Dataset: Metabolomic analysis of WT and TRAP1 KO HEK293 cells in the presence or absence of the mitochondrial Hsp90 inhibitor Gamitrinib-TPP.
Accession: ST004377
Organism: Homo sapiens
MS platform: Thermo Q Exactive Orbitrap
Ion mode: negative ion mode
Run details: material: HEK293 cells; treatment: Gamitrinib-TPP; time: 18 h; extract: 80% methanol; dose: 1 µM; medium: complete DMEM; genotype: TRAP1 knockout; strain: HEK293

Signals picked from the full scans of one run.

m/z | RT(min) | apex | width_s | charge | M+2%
316.902 | 10.78 | 9.6e4 | 15 | - | -
302.928 | 10.78 | 9.0e4 | 15 | - | -
395.145 | 10.78 | 8.4e4 | 7 | - | -
225.916 | 10.78 | 8.2e4 | 6 | - | -
216.965 | 10.78 | 4.7e4 | 13 | - | -
182.045 | 10.78 | 4.2e4 | 9 | - | -
248.055 | 10.78 | 3.7e4 | 15 | - | -
236.928 | 10.80 | 2.9e5 | 22 | - | -
275.054 | 10.80 | 2.7e5 | 15 | - | -
199.001 | 10.80 | 2.6e5 | 15 | - | -
241.005 | 10.80 | 2.0e5 | 13 | - | -
352.014 | 10.80 | 1.9e5 | 7 | - | -
72.993 | 10.80 | 1.7e5 | 27 | - | -
235.931 | 10.80 | 1.3e5 | 22 | - | -
182.035 | 10.80 | 1.2e5 | 15 | - | -
74.940 | 10.80 | 1.1e5 | 19 | - | -
142.038 | 10.80 | 1.1e5 | 11 | - | -
277.051 | 10.80 | 9.4e4 | 8 | - | -
223.039 | 10.80 | 9.0e4 | 9 | - | -
396.064 | 10.80 | 7.5e4 | 14 | - | -
128.039 | 10.80 | 5.3e4 | 7 | - | -
276.978 | 10.80 | 4.4e4 | 12 | - | -
224.988 | 10.82 | 2.9e5 | 12 | - | -
380.905 | 10.82 | 2.8e5 | 20 | - | -
135.945 | 10.82 | 2.1e5 | 26 | - | -
344.075 | 10.82 | 1.3e5 | 9 | - | -
379.909 | 10.82 | 1.3e5 | 20 | - | -
84.045 | 10.82 | 1.0e5 | 15 | - | -
407.975 | 10.82 | 1.0e5 | 12 | - | -
261.013 | 10.82 | 1.0e5 | 13 | - | -
497.014 | 10.82 | 8.9e4 | 8 | - | -
188.068 | 10.82 | 8.8e4 | 9 | - | -
365.991 | 10.82 | 4.7e4 | 8 | - | -
442.868 | 10.82 | 3.7e4 | 12 | - | -
176.961 | 10.84 | 2.8e5 | 20 | - | -
319.006 | 10.84 | 1.4e5 | 11 | - | -
166.975 | 10.84 | 1.4e5 | 14 | - | -
166.039 | 10.84 | 1.3e5 | 13 | - | -
396.865 | 10.84 | 1.3e5 | 12 | - | -
392.883 | 10.84 | 1.1e5 | 11 | - | -
